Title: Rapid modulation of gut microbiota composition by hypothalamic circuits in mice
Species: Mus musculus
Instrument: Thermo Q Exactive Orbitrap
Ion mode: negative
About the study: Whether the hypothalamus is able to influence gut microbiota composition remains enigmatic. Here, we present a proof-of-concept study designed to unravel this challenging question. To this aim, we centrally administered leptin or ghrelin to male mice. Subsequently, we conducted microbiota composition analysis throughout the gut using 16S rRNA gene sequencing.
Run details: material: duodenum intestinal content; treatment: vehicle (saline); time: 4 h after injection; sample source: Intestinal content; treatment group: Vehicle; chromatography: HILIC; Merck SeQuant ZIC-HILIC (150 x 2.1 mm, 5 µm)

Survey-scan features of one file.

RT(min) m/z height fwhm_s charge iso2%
5.04 140.0114 5.9e4 59 - -
5.04 224.0568 4.3e4 16 - -
5.04 182.9735 4.1e4 36 - -
5.04 144.0676 3.7e4 154 - -
5.10 349.0892 4.8e5 13 - -
5.10 357.0555 3.7e5 13 - -
5.10 333.0941 3.3e5 16 1 -
5.10 390.0979 2.9e5 13 - -
5.10 371.0055 2.5e5 13 - -
5.10 539.1811 2.1e5 20 - -
5.10 373.0029 1.4e5 13 - -
5.10 150.9767 1.3e5 13 - -
5.10 189.0006 1.3e5 16 - -
5.10 330.0242 1.2e5 52 - -
5.10 200.0569 1.2e5 16 - -
5.10 244.0593 1.2e5 13 - -
5.10 126.0322 9.5e4 33 - -
5.10 650.3240 8.6e4 16 - -
5.10 328.0789 7.4e4 13 - -
5.10 72.2684 6.1e4 13 - -
5.10 380.0409 5.4e4 13 - -
5.10 465.2993 5.0e4 20 - -
5.10 338.0547 4.7e4 33 - -
5.10 312.9295 4.2e4 23 - -
5.10 135.0212 4.1e4 46 - -
5.15 664.3035 4.4e5 16 1 -
5.15 187.0037 4.0e5 16 - -
5.15 257.0527 3.2e5 13 - -
5.15 197.0322 3.2e5 16 - -
5.15 158.0469 2.3e5 23 - -
5.15 91.0272 1.6e5 39 - -
5.15 108.0215 1.5e5 16 - -
5.15 265.0189 1.5e5 13 - -
5.15 362.1028 1.5e5 16 - -
5.15 298.0615 1.3e5 13 - -
5.15 296.9816 1.3e5 62 - -
5.15 278.9692 1.2e5 13 - -
5.15 241.0581 8.4e4 13 - -
5.15 183.0568 7.3e4 72 - -
5.15 204.0705 7.3e4 43 - -
5.15 74.0378 7.1e4 13 - -
5.15 273.1089 6.7e4 16 - -
5.15 280.9664 6.3e4 16 - -
5.15 310.9320 5.2e4 43 - -
5.15 229.0876 4.4e4 59 - -
5.21 301.1040 5.0e4 13 - -
5.26 444.3333 4.9e5 13 - -
5.26 90.9817 1.6e5 26 - -
5.26 188.0936 9.9e4 13 - -
5.26 144.1040 9.9e4 13 - -
5.26 228.9013 3.8e4 133 - -
5.26 193.0362 3.6e4 42 - -
5.32 182.9231 6.6e4 78 - -
5.32 437.2673 5.6e4 26 - -
5.32 114.9911 5.3e4 136 - -
5.32 102.0206 5.1e4 150 - -
5.32 155.0474 5.1e4 49 - -
5.32 194.1043 3.9e4 65 - -
5.32 84.9437 3.6e4 19 - -
5.37 132.8691 6.6e5 13 - -
5.37 366.9850 1.0e5 68 - -
5.37 229.0097 8.0e4 20 - -
5.37 112.9828 6.5e4 56 - -
5.37 183.0545 5.3e4 42 - -
5.37 152.9970 4.4e4 59 - -
5.37 639.3760 4.2e4 29 - -
5.42 134.8663 3.4e5 33 - -
5.42 182.9962 2.5e5 166 - -
5.42 136.8643 1.9e5 33 - -
5.42 183.0052 1.2e5 26 - -
5.42 239.0598 1.1e5 33 - -
5.42 311.1686 4.3e4 56 - -
5.42 138.8613 4.0e4 19 - -
5.48 514.3007 8.0e5 43 - -
5.48 75.0089 1.6e5 46 - -
5.48 180.9918 1.1e5 13 - -
5.48 660.3060 1.0e5 16 - -
5.48 208.0105 6.5e4 13 - -
5.48 72.9933 3.6e4 20 - -
5.48 151.9999 3.2e4 23 - -
5.48 137.0255 3.1e4 16 - -
5.48 82.3787 2.0e4 23 - -
5.53 671.4670 4.3e4 33 - -
5.53 130.0239 3.3e4 13 - -
5.59 515.3038 4.5e5 16 - -
5.59 699.4992 4.0e4 26 - -
5.59 649.3597 2.9e4 23 - -
5.59 71.7951 2.8e4 39 - -
5.64 90.9809 1.6e5 29 - -
5.64 239.9975 8.3e4 36 - -
5.64 158.0832 4.6e4 39 - -
5.69 90.9900 2.3e4 36 - -
5.75 270.7442 2.7e4 16 - -
5.80 91.9905 1.7e5 42 - -
5.80 408.0904 1.3e5 13 - -
5.80 514.6015 1.0e5 19 - -
5.80 204.0340 4.8e4 13 - -
5.86 91.0180 3.9e4 55 - -
5.96 168.9823 8.4e4 16 - -
5.96 79.9552 5.5e4 46 - -
